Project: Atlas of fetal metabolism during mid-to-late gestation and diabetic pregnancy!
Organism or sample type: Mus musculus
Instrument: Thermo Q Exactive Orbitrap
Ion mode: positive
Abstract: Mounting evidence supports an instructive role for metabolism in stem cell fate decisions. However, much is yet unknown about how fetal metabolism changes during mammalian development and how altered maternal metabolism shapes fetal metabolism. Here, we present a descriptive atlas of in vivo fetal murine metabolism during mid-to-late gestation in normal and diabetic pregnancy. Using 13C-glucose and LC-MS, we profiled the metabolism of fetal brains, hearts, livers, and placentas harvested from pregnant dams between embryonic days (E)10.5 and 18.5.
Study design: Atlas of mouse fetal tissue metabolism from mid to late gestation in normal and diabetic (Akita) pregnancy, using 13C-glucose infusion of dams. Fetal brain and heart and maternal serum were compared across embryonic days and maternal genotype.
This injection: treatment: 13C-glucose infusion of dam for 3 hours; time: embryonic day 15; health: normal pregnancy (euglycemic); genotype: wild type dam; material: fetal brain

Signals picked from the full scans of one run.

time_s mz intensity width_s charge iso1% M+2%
331 212.178 1.6e5 28 - - -
331 212.126 1.5e5 19 - - -
331 292.150 1.2e5 16 - - -
331 212.105 1.1e5 40 - - -
331 130.127 9.8e4 16 - - -
331 422.104 7.7e4 19 - - -
331 118.050 6.4e4 19 - - -
331 238.074 4.9e4 19 - - -
331 266.123 4.8e4 28 - - -
331 408.108 3.3e4 12 - - -
331 254.124 3.2e4 16 - - -
331 196.097 2.8e4 19 - - -
331 552.157 2.6e4 12 - - -
331 500.081 2.6e4 16 - - -
331 186.076 2.5e4 40 - - -
331 421.199 2.0e4 19 - - -
331 244.190 1.3e4 19 - - -
334 212.014 2.1e5 37 - - -
334 356.217 1.8e5 22 1 18 -
334 118.102 1.6e5 16 - - -
334 130.069 1.4e5 16 - - -
334 118.104 1.2e5 22 - - -
334 130.102 8.6e4 19 - - -
334 304.149 7.6e4 19 - - -
334 158.045 7.0e4 25 - - -
334 368.217 6.5e4 22 - - -
334 164.074 6.5e4 22 - - -
334 339.175 6.0e4 22 - - -
334 130.104 5.6e4 22 - - -
334 212.136 4.8e4 28 - - -
334 216.097 4.6e4 19 - - -
334 176.128 4.6e4 59 - - -
334 351.175 4.3e4 19 - - -
334 245.076 4.1e4 22 - - -
334 373.171 4.0e4 19 - - -
334 250.129 3.6e4 41 - - -
334 278.123 3.6e4 16 - - -
334 130.065 3.5e4 19 - - -
334 235.092 2.9e4 19 - - -
334 500.296 2.8e4 19 - - -
334 404.984 2.7e4 34 - - -
334 198.124 1.7e4 28 - - -
334 173.081 1.4e4 22 - - -
338 84.081 1.5e5 19 - - -
338 118.069 1.0e5 28 - - -
338 212.174 9.1e4 13 - - -
338 127.050 6.4e4 22 - - -
338 131.083 5.2e4 16 - - -
338 216.123 4.6e4 37 - - -
338 300.191 4.6e4 16 - - -
338 352.170 4.1e4 16 - - -
338 378.132 3.9e4 28 - - -
338 177.087 2.8e4 16 - - -
338 196.063 2.7e4 12 - - -
338 269.135 2.3e4 13 - - -
338 319.113 1.9e4 13 - - -
338 76.040 1.7e4 31 - - -
338 505.220 1.7e4 16 - - -
341 152.056 2.2e5 22 - - -
341 116.103 2.0e5 10 - - -
341 166.072 1.8e5 28 - - -
341 267.058 1.7e5 22 - - -
341 194.102 1.1e5 44 - - -
341 118.106 6.1e4 19 - - -
341 130.159 5.6e4 28 - - -
341 281.135 4.3e4 22 - - -
341 240.108 3.0e4 16 - - -
341 266.074 2.8e4 25 - - -
341 244.111 2.7e4 19 - - -
341 89.108 2.4e4 28 - - -
341 180.086 1.7e4 25 - - -
344 257.074 3.6e4 19 - - -
344 244.079 2.9e4 37 - - -
347 245.149 1.4e5 19 - - -
347 267.119 6.3e4 16 - - -
347 136.021 4.8e4 216 - - -
347 337.159 3.8e4 28 - - -
347 237.196 3.2e4 62 - - -
347 152.068 2.9e4 13 - - -
347 106.086 2.4e4 59 - - -
350 381.179 7.4e4 19 - - -
350 111.055 7.2e4 232 - - -
350 786.159 4.8e4 22 - - -
353 117.040 2.3e5 28 - - -
353 160.097 1.9e5 25 - - -
353 154.026 7.5e4 28 - - -
353 160.034 7.3e4 25 - - -
353 498.279 7.1e4 34 - - -
353 73.076 5.9e4 22 - - -
353 171.089 5.0e4 78 - - -
353 119.046 3.9e4 28 - - -
353 74.061 3.0e4 31 - - -
353 74.097 2.0e4 68 - - -
356 234.143 2.2e5 22 - - -
356 354.201 1.5e5 34 1 27 -
356 253.115 9.9e4 19 - - -
356 235.147 9.8e4 22 - - -
356 157.097 8.1e4 47 - - -
356 211.105 5.7e4 19 - - -
356 244.128 5.3e4 25 - - -
356 236.150 5.1e4 19 - - -
356 217.118 5.0e4 28 - - -
356 320.159 3.6e4 19 - - -
356 174.149 3.4e4 19 - - -
356 70.064 3.4e4 25 - - -
356 232.131 2.9e4 22 - - -
356 416.026 2.6e4 19 - - -
359 250.050 2.0e5 59 - - -
359 219.133 8.5e4 43 - - -
359 231.170 7.9e4 25 - - -
359 195.088 5.2e4 121 - - -
359 387.141 4.2e4 12 - - -
359 209.068 3.5e4 46 - - -
359 245.124 3.5e4 22 - - -
363 147.044 1.6e5 25 - - -
363 286.175 1.4e5 34 1 15 -
363 158.092 1.4e5 22 - - -
363 119.049 1.3e5 22 - - -
363 229.154 1.2e5 25 - - -
363 226.044 1.2e5 28 - - -
363 309.147 9.7e4 34 - - -
363 330.168 7.7e4 43 - - -
363 152.070 3.7e4 25 - - -
363 170.069 2.7e4 25 - - -
366 297.144 1.5e5 25 - - -
366 123.044 1.0e5 25 - - -
366 272.079 7.5e4 28 - - -
366 182.073 6.7e4 12 - - -
366 155.043 6.6e4 31 - - -
366 203.102 3.7e4 34 - - -
369 204.063 1.6e5 22 - - -
369 117.087 1.3e5 34 - - -
369 254.123 9.0e4 25 - - -
369 220.037 8.1e4 22 - - -
369 225.087 6.7e4 37 - - -
369 369.212 4.8e4 31 - - -
369 154.044 4.2e4 146 - - -
369 445.163 3.8e4 50 - - -
369 91.286 2.3e4 46 - - -
372 162.099 2.4e5 34 - - -
372 198.089 2.1e5 19 - - -
372 160.079 1.8e5 22 - - -
372 371.112 1.4e5 19 - - -
372 393.168 1.2e5 34 - - -
372 182.016 9.8e4 31 - - -
372 112.087 7.1e4 191 - - -
372 162.157 5.5e4 25 - - -
372 279.100 4.8e4 31 - - -
372 363.154 4.2e4 19 - - -
375 162.101 1.8e5 22 - - -
375 160.187 1.8e5 25 - - -
375 160.127 1.8e5 28 - - -
375 182.146 7.2e4 34 - - -
375 182.054 7.1e4 28 - - -
375 160.104 5.6e4 19 - - -
375 102.092 3.9e4 43 - - -
378 203.139 1.8e5 28 - - -
378 161.130 9.7e4 25 - - -
378 123.085 9.6e4 25 - - -
378 188.035 9.3e4 19 - - -
378 163.092 8.9e4 31 - - -
378 183.078 3.8e4 31 - - -
378 329.004 3.4e4 25 - - -
378 100.076 2.8e4 112 - - -
381 160.126 2.1e5 22 - - -
381 160.112 1.7e5 15 - - -
381 160.157 1.7e5 22 - - -
381 213.063 1.3e5 22 - - -
381 160.161 5.2e4 25 - - -
381 175.133 5.1e4 18 - - -
381 163.133 5.0e4 53 - - -
381 170.117 4.4e4 84 - - -
381 112.076 3.8e4 28 - - -
381 134.026 3.4e4 15 - - -
381 234.133 3.3e4 59 - - -
381 207.159 2.9e4 50 - - -
384 162.082 1.7e5 25 - - -
384 407.110 1.2e5 21 - - -
384 247.128 8.4e4 21 - - -
384 144.102 8.3e4 28 - - -
384 176.105 5.8e4 15 - - -
384 391.284 2.6e4 41 - - -
387 209.073 7.1e4 22 - - -
387 175.169 5.8e4 22 - - -
387 144.065 5.3e4 62 - - -
387 116.143 4.4e4 12 - - -
387 270.119 4.1e4 19 - - -
387 104.082 2.7e4 22 - - -
387 398.130 2.5e4 12 - - -
390 203.052 2.2e5 22 - - -
390 269.039 1.3e5 18 - - -
390 204.056 7.9e4 19 - - -
390 206.062 5.8e4 15 - - -
390 136.061 5.8e4 40 - - -
390 230.042 5.3e4 18 - - -
390 236.150 3.1e4 15 - - -
390 199.036 2.5e4 12 - - -
390 124.097 2.4e4 25 - - -
390 179.063 2.2e4 34 - - -
390 208.069 2.0e4 15 - - -
390 244.117 2.0e4 25 - - -
393 212.060 1.3e5 37 - - -
393 262.128 7.8e4 18 - - -
393 139.018 6.6e4 124 - - -
393 164.066 6.6e4 53 - - -
393 342.201 6.2e4 28 - - -
393 205.059 6.1e4 18 - - -
393 167.048 6.0e4 25 - - -
393 104.099 4.4e4 18 - - -
393 156.102 4.2e4 34 - - -
393 334.139 4.1e4 15 - - -
393 150.076 4.0e4 25 - - -
393 230.113 3.8e4 34 - - -
393 104.059 3.6e4 38 - - -
393 275.134 3.2e4 18 - - -
393 104.067 2.2e4 15 - - -
393 272.133 2.0e4 15 - - -
397 180.086 1.4e5 44 1 17 -
397 202.071 8.7e4 31 - - -
397 413.096 5.4e4 19 - - -
397 168.076 4.3e4 28 - - -
397 316.161 3.3e4 34 - - -
397 217.107 3.1e4 41 - - -
397 104.043 2.8e4 31 - - -
397 191.110 2.5e4 31 - - -
397 158.117 2.4e4 19 - - -
397 104.075 2.1e4 18 - - -
397 183.097 2.0e4 25 - - -
397 74.097 1.7e4 18 - - -
397 118.052 1.6e4 16 - - -
397 365.206 1.6e4 18 - - -
400 259.092 1.5e5 22 - - -
400 76.040 6.3e4 43 - - -
400 330.129 4.4e4 22 - - -
400 116.089 3.3e4 19 - - -
400 254.069 3.0e4 22 - - -
400 220.063 2.7e4 12 - - -
400 351.157 2.6e4 16 - - -
400 174.039 2.2e4 28 - - -
400 226.107 1.5e4 19 - - -
403 204.098 2.2e5 22 1 19 -
403 241.129 1.8e5 22 1 10 -
403 192.050 1.7e5 47 - - -
403 212.126 1.3e5 15 - - -
403 116.105 1.2e5 13 - - -
403 225.071 9.9e4 44 - - -
403 189.106 9.9e4 19 - - -
403 286.139 9.1e4 28 - - -
403 198.097 7.9e4 44 - - -
403 200.113 7.8e4 16 - - -
403 248.112 6.9e4 22 - - -
403 210.061 6.0e4 22 - - -
403 183.043 5.5e4 22 - - -
403 184.089 5.0e4 16 - - -
403 207.108 4.8e4 19 - - -
403 203.074 4.8e4 28 - - -
403 208.045 3.2e4 28 - - -
403 185.093 3.1e4 13 - - -
403 186.096 3.0e4 16 - - -
403 135.101 3.0e4 41 - - -
403 401.176 2.9e4 25 - - -
403 192.065 2.8e4 13 - - -
403 209.077 2.8e4 25 - - -
403 349.139 2.6e4 13 - - -
403 487.212 2.3e4 12 - - -
403 360.062 2.2e4 19 - - -
403 139.050 1.9e4 22 - - -
403 360.139 1.9e4 19 - - -
406 344.088 2.1e5 22 1 13 -
406 208.078 9.5e4 19 - - -
406 440.205 7.8e4 44 - - -
406 384.149 7.6e4 25 - - -
406 176.128 6.1e4 19 - - -
406 210.085 4.3e4 19 - - -
406 221.042 4.0e4 22 - - -
406 209.081 3.7e4 16 - - -
406 533.194 3.7e4 25 - - -
406 158.081 3.6e4 47 - - -
406 190.082 3.6e4 22 - - -
406 204.077 3.5e4 25 - - -
406 277.089 3.0e4 28 - - -
406 441.154 2.6e4 19 - - -
406 189.113 1.9e4 28 - - -
409 212.014 2.1e5 28 - - -
409 252.107 2.0e5 19 - - -
409 406.131 2.0e5 25 - - -
409 212.063 1.6e5 22 - - -
409 274.090 1.2e5 19 1 31 -
409 255.117 1.1e5 19 - - -
409 253.111 8.7e4 22 - - -
409 288.138 8.7e4 19 - - -
409 350.101 7.1e4 22 - - -
409 254.114 6.7e4 16 - - -
409 283.121 6.3e4 19 - - -
409 212.135 5.8e4 16 - - -
409 228.107 5.6e4 25 - - -
409 176.091 5.4e4 34 - - -
409 260.171 4.9e4 22 - - -
409 277.099 4.8e4 19 - - -
409 257.124 3.7e4 13 - - -
409 261.137 3.5e4 13 - - -
409 422.105 3.3e4 19 - - -
412 120.079 1.9e5 19 - - -
412 282.118 1.9e5 22 - - -
412 233.063 1.9e5 19 - - -
412 120.074 1.5e5 13 - - -
412 120.071 1.4e5 13 - - -
412 380.150 1.3e5 16 - - -
412 205.118 1.1e5 19 - - -
412 181.033 9.8e4 16 - - -
412 164.029 9.5e4 19 - - -
412 304.099 9.4e4 16 - - -
412 236.073 8.8e4 16 - - -
412 193.094 8.6e4 50 - - -
412 120.077 8.4e4 16 - - -
412 314.084 7.2e4 16 - - -
412 234.066 6.9e4 16 - - -
412 235.069 6.7e4 16 - - -
412 503.207 6.4e4 19 - - -
412 280.109 5.9e4 16 - - -
412 174.076 5.6e4 16 - - -
412 102.128 5.4e4 22 - - -
412 302.144 5.3e4 16 - - -
412 292.102 4.9e4 16 - - -
412 219.097 4.8e4 22 - - -
412 213.084 4.1e4 13 - - -
412 411.160 4.1e4 13 - - -
412 237.076 4.1e4 16 - - -
412 89.108 4.1e4 28 - - -
412 372.083 3.9e4 16 - - -
412 284.124 3.8e4 19 - - -
412 311.107 3.6e4 22 - - -
412 187.107 3.5e4 19 - - -
412 256.121 3.5e4 19 - - -
412 305.103 3.4e4 13 - - -
412 285.128 3.3e4 22 - - -
412 168.069 2.8e4 41 - - -
412 310.120 2.8e4 16 - - -
412 252.144 2.8e4 38 - - -
412 274.176 1.6e4 28 - - -
416 290.134 1.9e5 16 1 18 -
416 212.130 1.8e5 28 - - -
416 279.047 1.8e5 13 - - -
416 358.196 1.5e5 19 1 19 -
416 310.112 1.4e5 19 - - -
416 198.043 1.2e5 16 - - -
416 401.213 9.9e4 22 - - -
416 332.094 8.3e4 16 - - -
416 396.128 8.3e4 13 - - -
416 232.042 7.2e4 19 - - -
416 84.045 7.1e4 19 - - -
416 308.090 7.1e4 28 - - -
416 429.170 6.8e4 16 - - -
416 212.053 5.6e4 38 - - -
416 266.083 5.6e4 13 - - -
416 212.116 5.3e4 19 - - -
416 208.063 4.4e4 16 - - -
416 240.107 4.0e4 22 - - -
416 346.123 4.0e4 16 - - -
416 218.149 3.5e4 13 - - -
416 186.106 3.4e4 38 - - -
416 382.199 3.2e4 25 - - -
416 423.182 2.9e4 38 - - -
416 502.274 2.3e4 13 - - -
416 128.071 1.8e4 28 - - -
419 120.053 2.3e5 13 - - -
419 219.133 2.1e5 16 - - -
419 219.047 1.6e5 16 - - -
419 120.085 1.6e5 13 - - -
419 269.132 1.6e5 16 - - -
419 188.103 1.1e5 22 - - -
419 474.160 7.9e4 16 - - -
419 212.173 7.8e4 19 - - -
419 189.087 7.7e4 16 - - -
419 269.094 7.4e4 16 - - -
419 222.143 6.8e4 13 - - -
419 270.136 6.7e4 13 - - -
419 102.028 4.7e4 13 - - -
419 245.113 4.0e4 31 - - -
419 231.097 3.9e4 16 - - -
419 327.103 3.6e4 13 - - -
422 174.087 1.9e5 16 - - -
422 258.170 1.9e5 18 - - -
422 385.153 1.6e5 13 - - -
422 383.085 1.2e5 19 - - -
422 223.081 1.2e5 19 - - -
422 250.150 1.0e5 16 - - -
422 328.113 8.0e4 13 - - -
422 146.165 4.8e4 59 - - -
425 184.073 2.3e5 15 - - -
425 361.086 2.2e5 21 - - -
425 104.107 2.0e5 12 - - -
425 283.109 1.5e5 15 - - -
425 98.984 1.0e5 12 - - -
425 86.096 9.7e4 12 - - -
425 123.040 8.0e4 94 - - -
425 86.061 7.6e4 47 - - -
425 71.073 7.5e4 12 - - -
428 258.143 1.4e5 18 - - -
428 495.108 1.4e5 12 - - -
